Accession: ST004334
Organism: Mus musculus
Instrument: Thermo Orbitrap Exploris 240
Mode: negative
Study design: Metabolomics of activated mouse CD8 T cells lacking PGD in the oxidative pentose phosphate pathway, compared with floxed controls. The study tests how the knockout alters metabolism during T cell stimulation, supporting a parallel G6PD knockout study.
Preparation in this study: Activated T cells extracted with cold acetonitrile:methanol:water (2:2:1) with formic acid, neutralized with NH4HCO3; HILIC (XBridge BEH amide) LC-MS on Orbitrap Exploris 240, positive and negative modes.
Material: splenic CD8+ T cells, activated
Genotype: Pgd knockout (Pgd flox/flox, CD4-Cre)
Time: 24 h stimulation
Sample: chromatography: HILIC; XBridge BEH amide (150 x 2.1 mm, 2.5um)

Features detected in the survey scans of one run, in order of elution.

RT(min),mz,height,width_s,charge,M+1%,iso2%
10.53,88.040,6.7e4,6,-,-,-
10.53,256.094,6.5e4,5,-,-,-
10.53,117.019,6.5e4,8,-,-,-
10.53,198.007,6.3e4,14,-,-,-
10.53,286.978,6.1e4,17,-,-,-
10.53,135.033,6.0e4,8,-,-,-
10.53,476.083,5.9e4,5,-,-,-
10.53,289.129,5.9e4,10,-,-,-
10.53,141.030,5.7e4,7,-,-,-
10.53,227.693,5.7e4,5,-,-,-
10.53,283.119,5.4e4,8,-,-,-
10.53,215.093,5.3e4,16,-,-,-
10.53,330.040,5.3e4,14,-,-,-
10.53,145.014,5.2e4,7,-,-,-
10.53,277.129,5.2e4,13,-,-,-
10.53,305.045,4.9e4,7,-,-,-
10.53,205.108,4.6e4,7,-,-,-
10.53,200.068,4.5e4,7,-,-,-
10.53,306.040,4.2e4,7,-,-,-
10.53,287.150,4.1e4,7,-,-,-
10.53,230.103,4.1e4,7,-,-,-
10.53,366.946,3.9e4,7,-,-,-
10.53,245.103,3.9e4,8,-,-,-
10.53,227.067,3.9e4,5,-,-,-
10.53,171.041,3.8e4,7,-,-,-
10.53,154.966,3.8e4,4,-,-,-
10.55,121.030,4.7e5,55,-,-,-
10.55,72.993,4.4e5,9,1,3,7
10.55,159.041,3.1e5,7,1,5,-
10.55,499.051,2.8e5,7,1,7,17
10.55,263.114,2.4e5,8,1,13,-
10.55,164.000,1.7e5,14,-,-,-
10.55,521.033,1.2e5,8,-,-,-
10.55,125.007,1.1e5,8,-,-,-
10.55,321.026,8.7e4,7,-,-,-
10.55,278.057,8.0e4,5,-,-,-
10.55,624.066,7.7e4,5,-,-,-
10.55,374.035,6.5e4,5,-,-,-
10.55,396.018,6.1e4,8,-,-,-
10.55,247.119,5.9e4,7,-,-,-
10.55,227.690,5.3e4,16,-,-,-
10.55,125.005,5.1e4,7,-,-,-
10.55,79.957,5.1e4,5,-,-,-
10.56,271.004,8.4e5,17,1,4,8
10.56,179.038,7.0e4,22,-,-,-
10.56,482.123,4.1e4,7,-,-,-
10.56,646.049,3.7e4,5,-,-,-
10.58,165.041,4.7e5,11,1,4,-
10.58,99.045,2.7e5,8,-,-,-
10.58,357.108,2.0e5,12,1,17,-
10.58,418.000,9.0e4,17,-,-,-
10.58,543.015,5.2e4,11,-,-,-
10.61,94.981,6.9e5,19,-,-,-
10.61,343.006,7.2e4,17,-,-,-
10.61,239.004,7.0e4,12,-,-,-
10.61,297.973,5.9e4,6,-,-,-
10.61,114.936,5.2e4,13,-,-,-
10.63,198.075,1.0e5,25,-,-,-
10.63,217.108,7.3e4,15,-,-,-
10.63,146.082,4.4e4,16,-,-,-
10.63,116.075,4.0e4,14,-,-,-
10.66,233.103,8.7e4,18,1,9,-
10.66,217.993,5.6e4,14,-,-,-
10.66,278.014,4.1e4,34,-,-,-
10.69,165.020,3.2e5,10,1,7,-
10.69,119.017,2.2e5,41,-,-,-
10.69,202.049,7.4e4,13,-,-,-
10.69,127.077,7.3e4,11,-,-,-
10.71,94.981,6.9e5,8,-,-,-
10.77,188.940,1.2e5,17,-,-,-
10.79,195.906,4.5e4,20,-,-,-
10.82,172.958,3.8e5,20,-,-,-
10.82,194.906,3.4e5,17,-,-,-
10.82,196.995,1.5e5,21,-,-,-
10.82,204.971,6.8e4,17,-,-,-
10.82,228.932,4.5e4,15,-,-,-
10.82,204.913,3.7e4,17,-,-,-
10.85,181.010,6.2e4,17,-,-,-
10.85,154.948,6.1e4,20,-,-,-
10.87,236.953,4.4e4,24,-,-,-
10.89,134.865,1.6e5,38,-,-,-
10.92,113.025,4.9e5,4,-,-,-
10.92,71.014,3.8e5,4,-,-,-
10.92,265.083,2.3e5,8,1,10,-
10.92,173.082,9.9e4,11,-,-,-
10.94,119.035,6.3e5,5,-,-,-
10.94,125.900,3.9e5,24,-,-,-
10.94,217.048,2.7e5,5,-,-,-
10.94,171.139,1.7e5,288,-,-,-
10.94,103.031,8.0e4,4,-,-,-
10.96,94.981,7.0e5,29,-,-,-
10.96,121.030,3.4e5,6,-,-,-
10.96,115.031,3.4e5,5,-,-,-
10.96,145.042,3.2e5,5,-,-,-
10.96,112.986,3.1e5,6,-,-,-
10.96,163.052,2.6e5,5,-,-,-
10.96,73.021,1.1e5,5,-,-,-
10.96,278.981,6.8e4,19,-,-,-
10.98,209.067,4.0e4,28,-,-,-
11.00,182.066,1.3e5,6,-,-,-
11.00,76.970,5.9e4,29,-,-,-
11.01,217.048,4.9e5,4,-,-,-
11.01,182.075,4.3e5,7,-,-,-
11.01,368.123,3.8e5,10,-,-,-
11.01,255.063,1.0e5,23,-,-,-
11.01,378.080,6.7e4,21,-,-,-
11.01,223.020,6.7e4,73,-,-,-
11.01,283.030,6.6e4,16,-,-,-
11.01,370.139,4.0e4,9,-,-,-
11.01,285.045,4.0e4,11,-,-,-
11.03,123.902,7.0e5,70,-,-,-
11.03,253.057,3.4e5,27,-,-,-
11.03,371.135,1.6e5,9,1,16,-
11.03,189.077,1.2e5,11,1,10,-
11.03,143.033,5.8e4,4,-,-,-
11.03,203.054,4.4e4,12,-,-,-
11.05,72.993,3.9e5,10,1,3,-
11.05,376.073,2.9e5,16,-,-,-
11.05,296.135,2.8e5,28,1,13,-
11.05,255.072,4.1e4,11,-,-,-
11.07,145.042,6.7e5,4,-,-,-
11.07,133.042,1.8e5,7,-,-,-
11.07,227.691,1.3e5,6,-,-,-
11.07,271.067,1.1e5,33,1,11,-
11.07,370.130,9.2e4,10,-,-,-
11.07,315.094,6.2e4,17,1,17,-
11.07,369.126,6.2e4,13,-,-,-
11.07,101.027,4.7e4,8,-,-,-
11.07,463.093,4.4e4,11,-,-,-
11.07,362.136,3.7e4,24,-,-,-
11.08,153.017,2.7e5,51,1,6,22
11.08,308.099,1.4e5,40,-,-,-
11.08,142.996,5.2e4,22,-,-,-
11.08,325.125,4.5e4,13,-,-,-
11.08,89.016,4.5e4,7,-,-,-
11.08,245.028,3.9e4,45,-,-,-
11.10,85.029,4.4e5,9,-,-,-
11.10,87.045,1.7e5,37,-,-,-
11.10,360.128,1.1e5,13,-,-,-
11.10,298.142,6.9e4,23,-,-,-
11.10,143.108,5.5e4,255,-,-,-
11.10,164.056,4.0e4,9,-,-,-
11.12,132.868,2.9e5,43,-,-,-
11.12,151.052,1.0e5,8,-,-,-
11.12,89.022,7.4e4,12,-,-,-
11.12,136.863,7.0e4,32,-,-,-
11.12,101.022,5.8e4,6,-,-,-
11.14,301.052,4.3e4,50,-,-,-
11.14,377.076,4.1e4,18,-,-,-
11.16,162.049,3.5e5,10,-,-,-
11.16,201.038,2.5e5,42,1,7,-
11.16,199.170,1.5e5,290,1,15,-
11.16,157.123,1.0e5,270,-,-,-
11.16,259.130,9.5e4,15,-,-,-
11.18,218.033,6.7e5,5,-,-,-
11.18,215.026,2.3e5,9,-,-,-
11.18,215.038,1.6e5,7,-,-,-
11.18,254.982,9.1e4,6,-,-,-
11.18,96.970,8.1e4,6,-,-,-
11.18,116.973,7.7e4,11,-,-,-
11.18,134.866,5.7e4,37,-,-,-
11.18,215.015,5.5e4,22,-,-,-
11.18,237.015,4.8e4,10,-,-,-
11.20,245.043,5.1e5,10,1,6,-
11.20,73.029,2.9e5,15,-,-,-
11.20,263.066,8.6e4,37,-,-,-
11.20,225.796,6.2e4,23,-,-,-
11.22,179.051,4.8e5,16,-,-,-
11.22,227.691,2.7e5,6,-,-,-
11.22,181.078,2.3e5,12,-,-,-
11.22,323.074,2.2e5,13,-,-,-
11.22,212.835,7.9e4,36,-,-,-
11.22,133.014,5.9e4,44,-,-,-
11.22,171.027,4.4e4,22,-,-,-
11.24,151.052,1.8e5,7,-,-,-
11.24,113.022,6.6e4,15,-,-,-
11.24,267.091,4.6e4,57,-,-,-
11.24,310.151,4.0e4,18,-,-,-
11.24,262.063,3.7e4,35,-,-,-
11.26,72.017,5.4e5,8,-,-,-
11.26,441.122,1.2e5,27,-,-,-
11.26,125.899,1.0e5,36,-,-,-
11.26,221.801,9.7e4,34,-,-,-
11.26,119.032,7.0e4,10,-,-,-
11.26,136.863,4.4e4,19,-,-,-
11.28,85.029,8.3e5,11,-,-,-
11.28,179.049,2.4e5,23,-,-,-
11.28,361.132,2.3e5,22,-,-,-
11.28,241.092,1.8e5,15,-,-,-
11.28,156.991,1.2e5,52,-,-,-
11.28,359.133,1.1e5,23,-,-,-
11.28,119.038,9.9e4,15,-,-,-
11.28,359.129,9.4e4,10,-,-,-
11.28,114.936,9.4e4,38,-,-,-
11.28,163.061,7.4e4,21,-,-,-
11.28,320.056,7.0e4,19,-,-,-
11.28,641.091,5.9e4,39,-,-,-
11.28,223.046,5.5e4,29,-,-,-
11.28,185.155,4.6e4,274,-,-,-
11.28,101.061,4.2e4,50,-,-,-
11.28,126.028,3.8e4,22,-,-,-
11.31,179.061,7.7e5,25,-,-,-
11.31,225.062,7.2e5,25,-,-,-
11.31,95.014,5.7e5,22,-,-,-
11.31,269.088,4.7e5,23,-,-,-
11.31,72.993,3.8e5,8,-,-,-
11.31,86.033,1.4e5,25,-,-,-
11.31,75.009,1.2e5,41,-,-,-
11.31,179.043,1.2e5,8,-,-,-
11.31,239.085,1.2e5,22,-,-,-
11.31,227.202,1.0e5,287,-,-,-
11.31,164.056,1.0e5,12,-,-,-
11.31,323.087,8.5e4,30,-,-,-
11.31,99.009,5.2e4,19,-,-,-
11.31,363.140,4.8e4,20,-,-,-
11.31,330.040,4.5e4,26,-,-,-
11.31,89.781,4.5e4,14,-,-,-
11.31,341.107,3.8e4,22,-,-,-
11.33,202.079,6.8e5,20,1,12,-
11.33,299.098,4.7e5,24,1,12,26
11.33,127.031,1.3e5,20,-,-,-
11.33,290.088,1.0e5,12,-,-,-
11.33,194.013,6.9e4,10,-,-,-
11.33,91.004,6.4e4,24,-,-,-
11.33,81.035,5.7e4,24,-,-,-
11.33,419.140,5.4e4,22,-,-,-
11.33,129.092,4.5e4,30,-,-,-
11.33,310.106,4.3e4,37,-,-,-
11.33,203.086,3.9e4,22,-,-,-
11.35,227.068,1.6e5,24,-,-,-
11.35,142.020,7.9e4,97,-,-,-
11.35,87.036,7.4e4,26,-,-,-
11.35,75.000,4.5e4,25,-,-,-
11.35,421.146,3.9e4,19,-,-,-
11.35,233.155,3.9e4,29,-,-,-
11.38,125.024,5.7e5,24,-,-,-
11.38,261.059,4.0e5,36,-,-,-
11.38,73.029,3.6e5,20,1,13,8
11.38,321.080,3.1e5,34,1,14,-
11.38,367.110,1.6e5,25,-,-,-
11.38,271.095,1.5e5,19,-,-,-
11.38,89.027,1.3e5,18,-,-,-
11.38,97.021,1.3e5,15,-,-,-
11.38,161.041,9.0e4,17,-,-,-
11.38,205.053,8.4e4,24,-,-,-
11.38,117.019,7.0e4,14,-,-,-
11.38,443.128,7.0e4,29,-,-,-
11.38,270.091,6.0e4,21,-,-,-
11.38,359.137,5.2e4,12,-,-,-
11.38,337.055,5.1e4,33,-,-,-
11.38,281.070,5.1e4,43,-,-,-
11.38,161.051,4.4e4,14,-,-,-
11.38,213.186,4.4e4,287,-,-,-
11.38,96.017,3.8e4,16,-,-,-
11.40,227.692,3.7e5,19,-,-,-
11.40,83.014,2.6e5,28,-,-,-
11.40,97.029,1.4e5,21,-,-,-
11.40,179.047,1.3e5,20,-,-,-
11.40,107.035,1.1e5,15,-,-,-
11.40,113.027,9.0e4,22,-,-,-
11.40,161.050,8.8e4,25,-,-,-
11.40,243.088,6.4e4,23,-,-,-
11.40,347.058,3.8e4,11,-,-,-
11.42,179.064,1.9e5,24,-,-,-
11.42,163.050,1.6e5,21,-,-,-
11.42,244.059,9.3e4,32,-,-,-
11.42,115.029,8.0e4,10,-,-,-
11.42,267.072,4.7e4,23,-,-,-
11.45,175.025,8.0e4,10,-,-,-
11.45,179.070,8.0e4,24,-,-,-
11.45,177.041,7.2e4,20,-,-,-
11.45,119.038,6.5e4,20,-,-,-
11.45,89.028,6.4e4,20,-,-,-
11.45,182.064,5.6e4,23,-,-,-
11.45,226.065,5.1e4,21,-,-,-
11.47,72.993,2.9e5,17,-,-,-
11.47,175.061,1.1e5,14,-,-,-
11.47,180.066,5.6e4,48,-,-,-
11.47,460.112,3.7e4,14,-,-,-
11.49,547.168,3.0e5,29,1,16,-
11.49,549.175,2.4e5,24,1,18,-
11.49,115.040,2.3e5,52,1,11,-
11.49,227.690,1.6e5,15,-,-,-
11.49,71.016,4.0e4,13,-,-,-
11.52,242.052,3.6e5,34,-,-,-
11.52,196.059,1.7e5,20,-,-,-
11.52,205.072,1.3e5,29,-,-,-
11.52,551.182,7.8e4,26,-,-,-
11.52,546.172,7.6e4,29,-,-,-
11.52,277.033,5.3e4,37,-,-,-
11.54,368.114,4.5e5,24,-,-,-
11.54,381.100,2.4e5,40,-,-,-
11.54,383.107,1.1e5,40,-,-,-
11.54,115.077,7.4e4,152,-,-,-
11.54,159.066,6.1e4,11,-,-,-
11.56,548.178,4.6e4,21,-,-,-
11.59,195.051,4.8e5,11,1,5,-
11.59,193.035,1.8e5,25,-,-,-
11.61,121.030,4.1e5,43,-,-,-
11.61,295.067,9.5e4,9,-,-,-
11.61,248.973,8.2e4,30,-,-,-
11.61,286.060,3.6e4,13,-,-,-
11.63,175.047,6.6e5,6,1,3,-
11.63,283.030,9.4e4,10,-,-,-
11.66,132.042,6.5e5,6,1,2,-
11.66,123.902,5.1e5,10,-,-,-
11.66,99.045,3.1e5,9,1,4,-
11.66,238.093,2.5e5,14,1,7,20
11.66,278.982,7.3e4,12,-,-,-
11.68,94.981,5.8e5,9,-,-,-
11.68,257.050,1.1e5,10,-,-,-
11.68,89.035,9.4e4,6,-,-,-
11.71,194.906,1.8e5,5,-,-,-
11.71,136.997,3.7e4,10,-,-,-
11.74,290.088,3.5e5,20,1,10,-
11.77,114.056,7.8e5,7,-,-,-
11.77,163.025,5.5e4,16,-,-,-
11.80,157.051,6.8e4,13,-,-,-
11.86,94.981,4.4e5,6,-,-,-
11.86,129.019,1.2e5,11,-,-,-
11.89,218.067,5.1e4,11,-,-,-
11.92,259.013,5.3e4,7,-,-,-
12.02,194.906,5.6e5,19,-,-,-
12.02,196.994,1.8e5,22,-,-,-
12.02,99.006,1.6e5,28,-,-,-
12.02,188.940,1.6e5,17,-,-,-
12.08,204.971,1.1e5,30,-,-,-
12.08,228.932,7.3e4,26,-,-,-
12.08,270.943,5.3e4,28,-,-,-
12.08,246.981,4.7e4,34,-,-,-
12.12,172.958,6.0e5,37,-,-,-
12.12,196.994,1.9e5,18,-,-,-
12.12,99.007,1.7e5,8,-,-,-
12.12,181.010,9.3e4,37,-,-,-
12.12,173.958,5.5e4,28,1,10,-
12.12,204.913,5.3e4,32,-,-,-
12.12,232.925,4.8e4,35,-,-,-
12.12,232.979,4.3e4,30,-,-,-
12.12,174.955,3.7e4,28,-,-,-
12.15,125.900,3.6e5,36,-,-,-
12.15,195.906,9.3e4,46,-,-,-
12.18,194.906,6.9e5,15,-,-,-
12.18,196.054,5.4e5,6,-,-,-
12.18,154.948,1.2e5,38,-,-,-
12.18,272.883,7.1e4,42,-,-,-
12.18,176.984,4.2e4,58,-,-,-
12.21,117.019,4.7e5,12,-,-,-
12.21,179.056,4.0e5,22,-,-,-
12.21,99.006,2.8e5,11,-,-,-
12.21,247.843,8.8e4,53,-,-,-
12.21,100.986,3.9e4,39,-,-,-
12.24,73.030,5.1e5,14,-,-,-
12.24,112.986,3.0e5,112,-,-,-
12.24,245.845,7.5e4,81,-,-,-
12.24,257.026,5.6e4,12,-,-,-
12.24,138.971,4.9e4,10,-,-,-
12.27,123.902,5.7e5,13,-,-,-
12.27,217.033,4.1e5,15,1,6,7
12.27,129.020,3.2e5,38,1,5,6
12.27,413.090,2.6e5,10,1,16,16
12.27,277.054,2.5e5,14,1,9,8
12.27,391.108,1.8e5,8,1,11,16
12.27,299.036,1.7e5,15,1,10,8
12.27,114.056,1.5e5,188,-,-,-
12.27,72.993,1.2e5,43,-,-,-
12.27,76.970,1.1e5,40,-,-,-
12.27,435.072,9.9e4,8,1,12,17
12.27,399.094,8.4e4,8,1,14,22
12.27,395.011,8.2e4,15,-,-,-
12.27,322.998,7.3e4,14,-,-,-
12.27,159.030,5.7e4,20,-,-,-
12.27,294.976,5.2e4,13,-,-,-
12.27,359.056,3.9e4,15,-,-,-
12.30,119.017,2.2e5,86,-,-,-
12.30,299.025,1.7e5,38,1,4,7
12.30,195.045,1.5e5,18,1,6,13
12.30,177.040,1.5e5,37,1,7,6
12.30,195.056,1.2e5,16,-,-,-
12.30,114.936,8.8e4,47,-,-,-
12.30,195.058,7.1e4,23,-,-,-
12.30,369.015,5.5e4,14,1,29,-
12.30,298.029,4.0e4,38,-,-,-
12.32,308.099,2.8e5,18,1,14,-
12.32,188.057,1.7e5,12,1,6,-
12.32,377.001,6.1e4,27,-,-,-
12.32,248.973,5.8e4,23,-,-,-
12.32,87.045,5.4e4,40,-,-,-
12.32,95.980,3.8e4,46,-,-,-
12.32,195.042,3.7e4,16,-,-,-
12.35,194.906,6.5e5,11,-,-,-
12.35,116.929,3.4e5,69,-,-,-
12.35,359.123,1.0e5,17,1,17,-
12.35,189.077,6.2e4,16,-,-,-
12.38,236.953,1.0e5,72,-,-,-
12.41,295.043,5.9e5,25,1,9,8
12.41,121.030,3.7e5,35,-,-,-
12.41,326.053,4.2e4,16,-,-,-
12.43,244.965,4.6e4,20,-,-,-
12.43,245.114,3.8e4,13,-,-,-
12.46,88.040,5.9e5,5,-,-,-
